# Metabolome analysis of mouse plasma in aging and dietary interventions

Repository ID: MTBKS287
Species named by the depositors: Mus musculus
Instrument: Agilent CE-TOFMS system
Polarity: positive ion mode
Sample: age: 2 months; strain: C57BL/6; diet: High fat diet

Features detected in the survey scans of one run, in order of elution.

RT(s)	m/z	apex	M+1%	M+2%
477	68.019	3.7e3	-	-
477	66.969	3.2e3	-	-
478	457.354	2.8e3	-	-
479	67.342	2.7e3	-	-
480	97.171	3.8e3	-	-
481	297.246	2.7e3	-	-
482	179.027	2.8e3	-	-
482	66.955	3.1e3	-	-
483	68.021	3.9e3	-	-
483	165.059	3.5e3	-	-
484	195.018	7.8e3	-	-
484	130.966	4.4e3	-	-
484	107.017	3.2e3	-	-
484	83.149	2.9e3	-	-
486	155.031	9.1e3	-	-
486	82.028	1.2e4	-	-
486	906.828	1.1e4	15	-
486	108.986	1.0e4	-	-
486	600.882	1.0e4	-	-
486	668.872	8.8e3	12	-
486	252.951	8.3e3	-	-
486	974.818	7.8e3	-	-
486	736.869	6.3e3	-	-
486	804.847	5.8e3	14	-
486	940.820	5.6e3	-	-
486	95.048	5.6e3	-	-
486	532.901	5.4e3	-	-
486	872.844	5.4e3	-	-
486	96.042	5.0e3	-	-
486	139.057	5.0e3	-	-
486	101.024	4.3e3	-	-
486	159.967	4.2e3	-	-
486	196.964	4.1e3	-	-
486	476.902	4.1e3	-	-
486	264.953	3.7e3	-	-
486	222.964	3.6e3	-	-
486	238.975	3.6e3	-	-
486	332.936	3.5e3	-	-
486	53.000	3.1e3	-	-
486	123.004	3.0e3	-	-
486	188.997	2.6e3	-	-
487	113.019	4.2e3	-	-
487	115.037	2.8e3	-	-
488	644.014	1.1e4	-	-
488	113.023	3.6e3	-	-
490	457.354	4.1e3	-	-
491	425.221	1.2e4	-	-
492	153.032	3.8e3	-	-
492	338.268	3.0e3	-	-
492	310.238	6.2e3	-	-
493	668.882	5.2e3	-	-
494	600.882	7.6e3	-	-
494	413.324	5.9e3	-	-
494	73.147	4.6e3	-	-
496	65.808	7.6e3	-	-
496	281.248	3.8e3	-	-
498	113.019	2.6e3	-	-
498	385.292	3.7e3	-	-
499	311.255	1.1e4	-	-
499	267.229	6.0e3	-	-
499	608.876	2.9e3	-	-
500	66.182	7.8e3	-	-
500	487.359	4.9e3	-	-
501	158.089	5.7e3	-	-
502	325.272	7.2e3	-	-
502	82.025	6.4e3	-	-
502	66.606	3.2e3	-	-
502	668.874	3.5e3	-	-
503	297.240	5.7e3	-	-
504	443.336	6.3e3	-	-
504	426.221	3.2e3	-	-
504	225.075	2.8e3	-	-
507	355.282	1.0e4	-	-
507	66.465	3.8e3	-	-
509	66.531	3.6e3	-	-
510	253.216	4.2e3	-	-
511	66.230	6.4e3	-	-
512	65.855	8.5e3	-	-
512	429.320	3.0e3	-	-
514	369.302	7.1e3	-	-
515	220.936	2.8e3	-	-
516	117.017	4.1e3	-	-
517	122.058	9.5e3	-	-
517	531.385	2.8e3	-	-
517	245.190	2.6e3	-	-
518	66.362	5.2e3	-	-
519	66.898	2.9e3	-	-
520	66.841	3.1e3	-	-
522	66.531	4.6e3	-	-
523	68.016	4.2e3	-	-
523	117.017	4.1e3	-	-
525	73.064	7.3e3	-	-
526	83.150	2.8e3	-	-
528	66.230	8.1e3	-	-
528	162.991	3.8e3	-	-
528	66.879	3.4e3	-	-
529	153.030	6.1e3	-	-
529	134.997	5.7e3	-	-
529	135.024	3.0e3	-	-
530	65.827	1.2e4	-	-
531	67.209	2.9e3	-	-
532	66.296	6.8e3	-	-
532	107.069	4.0e3	-	-
533	97.171	3.8e3	-	-
533	107.073	3.5e3	-	-
534	65.939	9.2e3	-	-
534	66.498	5.1e3	-	-
534	66.620	4.3e3	-	-
535	297.245	2.8e3	-	-
536	101.009	1.1e4	-	-
536	137.032	1.0e4	-	-
536	203.078	9.4e3	25	23
536	179.037	8.5e3	19	-
536	119.020	4.5e3	-	-
536	162.995	3.5e3	-	-
536	104.005	2.9e3	-	-
536	66.832	3.7e3	-	-
539	66.648	4.5e3	-	-
540	66.597	4.5e3	-	-
540	457.353	3.1e3	-	-
540	83.149	2.8e3	-	-
540	162.991	4.2e3	-	-
541	66.029	8.7e3	-	-
542	107.069	3.9e3	-	-
542	67.026	3.5e3	-	-
544	66.230	7.9e3	-	-
546	66.587	4.9e3	-	-
548	151.090	4.2e3	-	-
548	369.296	4.0e3	-	-
549	51.106	2.7e3	-	-
550	68.020	4.1e3	-	-
551	97.171	4.1e3	-	-
552	66.230	8.6e3	-	-
552	165.059	3.0e3	-	-
552	67.026	3.2e3	-	-
554	66.343	6.1e3	-	-
554	93.052	2.8e3	-	-
555	66.029	8.8e3	-	-
555	67.171	3.5e3	-	-
555	162.996	2.9e3	-	-
555	67.276	2.7e3	-	-
555	64.979	2.7e3	-	-
556	66.822	3.5e3	-	-
558	66.296	6.9e3	-	-
558	83.149	3.0e3	-	-
559	162.991	3.2e3	-	-
559	87.080	2.7e3	-	-
561	97.173	3.8e3	-	-
562	66.253	7.8e3	-	-
562	66.526	5.0e3	-	-
562	66.719	4.0e3	-	-
562	152.130	3.6e3	-	-
565	385.291	2.8e3	-	-
566	297.239	3.1e3	-	-
566	83.149	2.7e3	-	-
567	66.399	5.8e3	-	-
567	162.991	4.3e3	-	-
570	66.502	5.2e3	-	-
570	68.021	3.9e3	-	-
571	66.029	8.5e3	-	-
572	107.072	4.3e3	-	-
572	67.190	3.0e3	-	-
572	66.531	5.1e3	-	-
572	135.002	3.4e3	-	-
572	117.011	2.7e3	-	-
574	68.023	4.0e3	-	-
575	66.757	3.9e3	-	-
576	288.254	7.0e3	-	-
576	66.804	3.7e3	-	-
576	66.408	5.7e3	-	-
576	66.776	3.7e3	-	-
576	66.936	3.3e3	-	-
578	377.330	3.4e3	-	-
578	162.996	2.7e3	-	-
579	91.040	5.0e3	-	-
579	165.059	3.1e3	-	-
581	297.246	2.6e3	-	-
582	182.033	2.9e3	-	-
582	135.002	4.9e3	-	-
582	68.080	2.8e3	-	-
583	165.063	3.3e3	-	-
584	162.991	3.9e3	-	-
584	64.980	2.6e3	-	-
585	107.069	4.3e3	-	-
585	377.330	3.1e3	-	-
585	93.049	2.7e3	-	-
586	51.105	2.5e3	-	-
586	97.172	6.0e3	-	-
587	66.851	3.7e3	-	-
588	297.239	2.7e3	-	-
588	66.024	8.6e3	-	-
588	67.181	3.2e3	-	-
589	66.926	3.2e3	-	-
590	66.983	3.3e3	-	-
591	425.220	6.8e3	-	-
591	67.162	4.1e3	-	-
592	297.246	2.5e3	-	-
593	66.206	9.5e3	-	-
594	135.002	4.4e3	-	-
594	165.063	3.1e3	-	-
